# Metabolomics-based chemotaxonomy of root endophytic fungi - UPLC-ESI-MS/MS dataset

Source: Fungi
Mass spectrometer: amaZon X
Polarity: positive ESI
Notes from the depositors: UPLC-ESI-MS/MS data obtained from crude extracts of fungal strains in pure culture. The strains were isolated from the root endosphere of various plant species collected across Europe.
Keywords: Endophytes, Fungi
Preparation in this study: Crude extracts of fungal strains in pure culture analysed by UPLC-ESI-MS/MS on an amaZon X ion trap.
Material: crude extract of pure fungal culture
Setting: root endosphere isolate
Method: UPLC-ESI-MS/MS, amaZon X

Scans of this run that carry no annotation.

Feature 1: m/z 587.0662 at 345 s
mass: 260.9962 261.9817 550.2235 567.2513 568.2511 569.2316 570.0242 570.2710
I: 100 11 15 7 69 24 7 4

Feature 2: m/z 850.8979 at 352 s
mass: 364.2685 365.3285 378.3223 379.2953 380.3257 396.2864 397.3593 398.2840 704.4112 705.3921 706.3808 834.3223
I: 25 7 6 10 12 28 4 8 100 48 46 5

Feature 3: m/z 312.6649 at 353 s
mass: 109.1066 155.0752 167.0584 181.0786 189.1100 193.0497 203.0510 207.0595 217.0975 221.1122 263.1255 277.1673 279.1282 280.1251 281.1486 282.1704 293.0798 295.1547
I: 6 6 14 19 5 14 5 10 7 5 16 11 31 5 54 10 7 100

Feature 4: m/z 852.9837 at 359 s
mass: 398.3005 399.3367 560.3298 706.3926 707.3884 708.4027
I: 24 6 4 100 50 13

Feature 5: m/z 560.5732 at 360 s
mass: 380.3751 381.2465 398.3118 399.3174 542.2367
I: 21 4 100 32 8

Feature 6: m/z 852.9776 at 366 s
mass: 380.3183 398.3698 399.3065 560.4055 706.4163 707.3829 708.3746
I: 4 22 6 4 100 48 10

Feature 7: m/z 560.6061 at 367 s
mass: 366.2414 375.1527 380.2961 398.2896 399.3358 524.2427 540.9996 542.3494 543.2404 544.2643
I: 9 7 17 100 27 13 13 61 18 13

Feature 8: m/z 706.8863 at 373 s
mass: 380.2659 398.3087 399.2984 560.3267 561.3159 562.2961 688.0400 688.3506 689.3187
I: 10 42 14 100 34 6 5 8 10

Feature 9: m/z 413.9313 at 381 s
mass: 121.0531 171.0488 195.0865 251.1034 377.1430 382.2963 394.3098 395.2343 396.2323 397.2796 398.1771 412.2810
I: 4 8 5 6 4 18 5 6 100 28 5 12

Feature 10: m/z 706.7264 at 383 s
mass: 305.0787 380.3021 398.3015 399.3615 423.0204 425.0922 557.0820 558.3578 560.3319 561.2982 562.3341 586.2784 630.3249 636.1826 647.3528 661.0515 668.8732 669.2032 670.2653 675.2535 683.4839 687.1157 687.3485 688.1793 688.4905 689.2073 690.1619 704.3393
I: 5 10 38 8 6 11 5 5 100 32 13 6 5 6 22 5 6 5 5 6 5 10 5 16 5 13 6 16

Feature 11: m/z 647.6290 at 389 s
mass: 500.2298 557.2504 558.2554 559.2751 575.3086 585.2474 586.2937 601.2731 602.2983 603.2922 604.2656 605.2990 611.2642 619.2906 629.2706 630.2507
I: 5 22 7 5 7 20 4 16 7 100 30 5 10 13 94 27

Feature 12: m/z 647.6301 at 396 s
mass: 500.3229 506.2763 557.2753 558.2589 575.2971 583.3469 585.2470 586.3038 601.3135 602.3409 603.2792 604.2515 605.2468 611.3029 619.3032 620.3367 629.2748 630.2537 631.2426
I: 9 5 25 8 12 5 17 5 20 8 100 30 6 9 16 5 82 26 6

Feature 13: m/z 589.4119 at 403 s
mass: 181.1202 209.0757 268.0690 293.7046 294.0291 322.1240 323.1141 381.2058 382.1824 393.1538 394.1377 476.1331 571.3505
I: 14 20 10 4 4 100 15 17 7 64 12 5 4

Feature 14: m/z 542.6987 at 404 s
mass: 217.9334 380.3267 381.3615 397.2191 398.3587 399.3077 440.3045 441.2932 442.3421 482.9565 495.0402 498.0305 507.1305 510.1962 514.9827 522.9781 523.1869 524.1688 525.1228 526.1224
I: 5 16 7 4 5 5 100 30 11 4 7 6 8 4 5 17 5 20 16 22

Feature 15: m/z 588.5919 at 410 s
mass: 261.0252 322.1750 509.0360 510.0313 511.0356 512.0131 512.9871 525.0490 526.0206 527.0055 528.0242 529.0668 536.9775 537.9922 540.9971 542.0049 543.0372 554.9635 555.9713 568.9790 569.9651
I: 13 5 83 32 89 25 6 27 11 47 16 4 52 16 100 33 10 33 9 44 19

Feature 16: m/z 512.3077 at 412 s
mass: 476.1543 477.2019 483.0149 493.1673 494.2141 495.2041 496.1713
I: 12 5 5 11 100 32 6

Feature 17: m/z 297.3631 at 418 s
mass: 155.0217 173.0622 177.0369 191.1138 219.1511 247.1454 265.1540 279.1643 280.1508
I: 7 5 4 7 18 6 12 100 14

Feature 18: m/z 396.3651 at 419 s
mass: 115.1109 126.1028 129.0854 142.0778 143.0711 150.0929 152.1058 153.1060 157.0646 162.0858 164.1297 165.1234 166.1160 169.0376 171.0116 176.1799 184.9695 249.0842 325.1989 327.3272 337.1672 352.0844 366.1609 368.2411 378.2753 380.2864 381.2992 383.1032
I: 23 18 26 21 17 85 69 19 72 23 64 22 100 24 41 17 22 16 17 24 22 18 19 19 40 40 45 27

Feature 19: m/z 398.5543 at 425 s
mass: 115.0219 133.0529 145.0845 149.9983 155.0668 157.0550 158.0362 159.0446 169.0532 175.1716 183.0532 197.1172 199.0838 211.0980 214.2090 224.1470 253.1620 254.0705 327.1648 328.2109 355.3656 367.1469 368.2774 380.3151 381.3550 382.2768 382.9626 383.3003
I: 30 17 35 29 61 66 47 45 16 18 33 53 13 35 33 11 73 38 100 12 19 15 42 87 40 27 36 60

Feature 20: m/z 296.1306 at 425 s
mass: 106.1147 109.1203 119.1475 123.0704 125.0995 135.1343 147.0798 149.0403 150.9675 153.0355 155.0116 161.1378 167.1007 175.0513 179.0251 189.0890 193.1071 203.0160 204.1151 207.1118 217.1136 219.2117 237.1152 245.1147 263.1269 263.9968 277.1899 279.1982
I: 14 37 16 15 14 13 11 10 10 62 31 36 17 20 15 27 55 28 11 54 19 18 10 51 100 11 10 13

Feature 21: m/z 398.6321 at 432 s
mass: 126.1698 128.9670 131.1007 133.1138 142.0406 143.0339 145.0723 147.0870 151.1443 156.0226 157.0826 159.1106 163.1835 169.1072 171.0746 185.1742 197.0690 199.1338 211.0962 253.1916 327.1832 328.2196 339.2869 380.2512 381.2831 382.2755 383.2961 396.2545
I: 34 11 11 33 15 23 26 17 12 10 94 28 15 15 24 29 33 15 20 100 87 10 18 24 24 43 46 22

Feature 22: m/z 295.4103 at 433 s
mass: 107.0983 109.1234 121.1214 125.0860 135.1016 147.1098 149.1565 151.1539 153.0690 155.0689 161.1106 167.0692 175.0499 177.0956 179.1378 189.1379 193.0561 207.1653 217.0478 235.1103 241.1572 245.1228 259.1818 263.1298 276.2219 277.1686 278.1575 279.1886
I: 14 32 14 15 15 11 16 17 37 25 14 19 15 17 17 24 44 25 20 12 12 19 25 40 16 100 15 26

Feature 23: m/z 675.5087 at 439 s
mass: 415.2344 528.3802 585.2953 586.2549 587.3113 603.3795 604.3628 611.3333 613.3152 614.3012 629.3396 630.3295 631.2850 632.3087 633.2845 639.2756 640.1459 641.9233 647.2974 648.3380 656.2710 657.3290 658.3170 659.2867
I: 4 8 23 8 5 12 4 4 16 9 20 6 100 36 7 9 5 4 15 5 4 85 30 6

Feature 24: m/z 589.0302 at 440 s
mass: 287.0118 299.0362 498.9914 510.9846 511.9571 512.9987 514.0370 527.0076 529.0315 530.9700 531.9706 538.9889 539.9895 540.8755 541.9800 542.9816 552.9268 554.1145 554.9771 555.9647 556.9777 557.9572 561.0448 570.0734 570.9964 571.9651 572.9075
I: 8 12 4 11 7 7 4 9 8 56 20 25 11 8 5 8 6 6 4 14 52 15 4 8 100 29 6

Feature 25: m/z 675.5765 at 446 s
mass: 528.3174 585.2767 586.2767 603.2928 613.3171 629.3876 630.4092 631.2861 632.2781 633.2952 639.3511 640.3450 647.3240 648.3226 657.3380 658.3460 659.3429
I: 6 27 7 7 16 16 7 100 41 8 8 5 14 4 91 32 9

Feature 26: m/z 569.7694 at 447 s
mass: 353.1429 509.2717 510.2718 511.2321 534.9586 536.0199 539.0210 551.1809 552.9520 553.9728
I: 12 100 25 7 17 6 15 5 33 5

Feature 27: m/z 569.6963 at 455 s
mass: 509.2785 511.0072 525.0232 534.9855 536.0253 536.9720 539.0026 539.9674 542.9518 550.1619 551.2387 553.0325 553.9895 555.8997
I: 14 5 6 100 21 5 43 9 5 5 6 87 13 5

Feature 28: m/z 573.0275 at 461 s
mass: 511.0137 513.0535 514.9242 525.0691 535.0247 535.9960 538.9769 540.0072 540.9889 541.9991 542.9617 553.0132 553.9998 555.0256 556.0051 557.0051
I: 6 5 5 12 30 10 14 8 100 32 5 43 20 52 28 7

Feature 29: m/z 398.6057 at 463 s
mass: 126.0889 145.0943 157.0351 162.0844 173.0267 183.0681 211.1026 228.8757 253.1235 254.0647 298.8846 324.1480 327.2182 327.4038 328.2593 339.1677 363.0876 365.1897 367.0546 368.4384 379.1329 380.1180 380.2312 381.1745 382.1677 382.9698 383.2668 384.3032
I: 39 80 62 29 35 36 40 27 44 37 42 27 40 34 52 47 55 74 29 38 28 100 32 78 59 50 76 32

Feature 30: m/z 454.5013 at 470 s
mass: 227.1390 229.1463 230.1832 285.1757 436.2092 437.1795 438.2023
I: 5 23 4 6 100 23 36

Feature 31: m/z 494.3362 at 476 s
mass: 191.9976 217.9875 246.9874 354.1096 458.2087 474.2329 476.2012 477.2021
I: 13 5 9 4 4 9 100 31

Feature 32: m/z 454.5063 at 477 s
mass: 161.1331 227.1281 229.1473 230.1881 267.1928 285.1970 418.1811 436.1935 437.1772
I: 6 5 34 7 5 13 5 100 32

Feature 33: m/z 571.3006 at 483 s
mass: 511.0275 511.9699 538.9747 540.9668 555.9636 556.9565 557.9808
I: 32 10 17 7 100 30 7

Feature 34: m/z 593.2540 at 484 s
mass: 284.0218 308.1438 475.2737 489.1781 489.9353 495.2176 512.2935 517.0222 518.9694 522.0048 532.9604 533.9243 541.9910 545.1813 545.7743 546.8992 547.8862 560.8622 561.9481 562.9041 563.8632 565.0106 565.8473 574.0468 576.1216 577.2195 577.9456 578.8855
I: 8 8 12 13 7 10 40 10 12 7 10 11 16 7 10 58 9 15 100 52 21 82 7 10 8 17 31 21

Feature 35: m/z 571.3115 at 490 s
mass: 511.0062 512.0356 520.9903 522.0013 523.0216 525.0168 526.0338 539.0071 540.0250 540.9941 553.0125 553.9674 555.0093 555.9827 556.9886
I: 10 4 10 20 13 28 11 14 10 9 100 31 10 39 14

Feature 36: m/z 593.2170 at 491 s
mass: 533.9365 542.9807 543.9493 546.9642 560.9967 561.9246 562.9535 563.9681 564.9722 574.9646 577.9542 578.9286 579.9552
I: 5 15 7 8 10 7 8 5 12 9 100 27 7

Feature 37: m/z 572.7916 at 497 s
mass: 511.0482 539.0353 541.0385 542.0240 543.0413 555.0485 555.9844 556.9682
I: 5 4 48 34 9 100 40 7

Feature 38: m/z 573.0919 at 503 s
mass: 525.9591 529.0395 540.0342 541.0134 542.0078 542.9969 555.0138 555.9928 556.9730 557.9668
I: 4 4 6 59 34 13 100 39 16 4

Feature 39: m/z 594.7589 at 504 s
mass: 547.0327 562.0026 562.9875 563.9788 564.9665 565.9617 576.3348 577.0024 577.9420 592.9357
I: 9 33 51 100 54 7 5 10 6 8

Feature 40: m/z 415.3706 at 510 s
mass: 117.1207 119.0770 120.0737 127.0484 133.0402 246.9176 275.0761 277.0045 279.0202 295.0540 397.1363
I: 8 100 10 11 21 5 5 10 5 37 17

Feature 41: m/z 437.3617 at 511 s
mass: 168.9886 222.2313 231.0935 303.0337 303.9816 339.0233 353.1468 357.2061 358.1963 359.1971 407.1475 417.2198 418.0698 419.1342 421.1869
I: 7 4 5 81 9 4 6 100 10 13 5 5 5 6 6

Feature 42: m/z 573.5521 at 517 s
mass: 259.0517 286.9979 288.9958 301.0411 523.0309 524.9655 541.0038 541.9820 543.0142 554.9797 556.0163 556.9690
I: 11 100 19 7 7 4 32 16 9 30 9 5

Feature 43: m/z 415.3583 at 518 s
mass: 115.0520 119.0905 120.1104 127.0168 133.0339 141.0372 145.1102 168.9680 215.0785 229.0733 230.9115 246.8896 272.0824 274.9997 277.0407 279.0202 295.0458 327.1637 355.1833 356.1898 368.0838 395.2594 396.1916 397.1625 398.2410
I: 7 100 12 7 25 7 4 6 4 6 5 10 5 13 10 17 51 7 5 4 5 10 7 21 5

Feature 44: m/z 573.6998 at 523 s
mass: 259.0375 287.0169 289.0155 301.0208 511.0553 511.9837 523.0134 524.9952 540.9852 541.9891 543.0044 554.9985 556.0442 557.0078 557.9662
I: 7 100 16 5 5 5 6 5 42 21 11 64 22 15 4

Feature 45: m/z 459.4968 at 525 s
mass: 132.9472 168.9840 175.1396 185.1022 195.0344 202.0210 213.0506 256.9536 286.0518 301.0912 313.1750 319.1045 320.0679 348.1901 373.0621 411.2140 414.2205 415.0647 417.3026 420.0533 422.2892 423.3376 424.2180 440.2434 441.3017 442.1759 443.2200 452.1385
I: 11 23 22 11 10 10 19 21 13 10 10 40 13 9 13 10 9 11 12 9 20 11 17 61 100 62 28 9

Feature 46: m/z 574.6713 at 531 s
mass: 259.0338 260.0278 287.0129 288.0108 289.0336 300.9820 429.2821 447.3177 448.1861 513.0273 515.0112 524.9919 525.9678 527.0952 530.2887 531.2051 541.0074 541.9976 542.9552 544.0808 555.0175 556.1050 556.2811 557.1392 558.2103 559.1356
I: 15 5 91 18 20 6 6 14 5 5 4 6 4 4 19 8 100 30 17 4 86 42 5 15 25 12

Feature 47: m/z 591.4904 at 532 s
mass: 168.9855 212.9989 229.0759 256.9797 274.9994 301.0596 319.1032 345.0689 389.1062 433.0518 451.1717 452.1664 462.3166 489.1641 502.4655 544.1443 545.3114 558.9631 561.9254 562.9031 564.1783 570.0227 571.9452 572.2864 573.0182 573.2352 575.2705 581.0851
I: 26 39 17 50 14 100 19 32 31 15 47 24 29 31 29 15 18 21 18 19 14 14 14 23 30 23 18 15

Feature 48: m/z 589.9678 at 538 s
mass: 280.1318 325.0927 330.1892 357.2283 358.2782 363.1499 375.2455 421.2300 442.2977 443.2512 444.2325 461.2932 462.2886 463.2972 544.3361 545.3011 546.3416 556.9738 571.2537 572.2839 573.2421 574.2278
I: 5 6 10 11 6 6 8 9 14 44 10 75 21 6 92 32 10 9 6 100 35 4

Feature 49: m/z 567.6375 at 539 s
mass: 214.0823 215.0800 232.0945 318.2115 319.2177 421.1224 549.3190 550.2896 551.2828
I: 18 8 23 100 20 5 12 54 19

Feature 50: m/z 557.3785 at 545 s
mass: 513.0546 525.0359 526.0233 527.0308 539.0251 540.0201 541.0142
I: 7 45 33 10 100 34 7

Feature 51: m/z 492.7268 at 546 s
mass: 438.2841 456.2896 457.2790 474.2730 475.2744 476.2639
I: 5 49 18 100 28 6
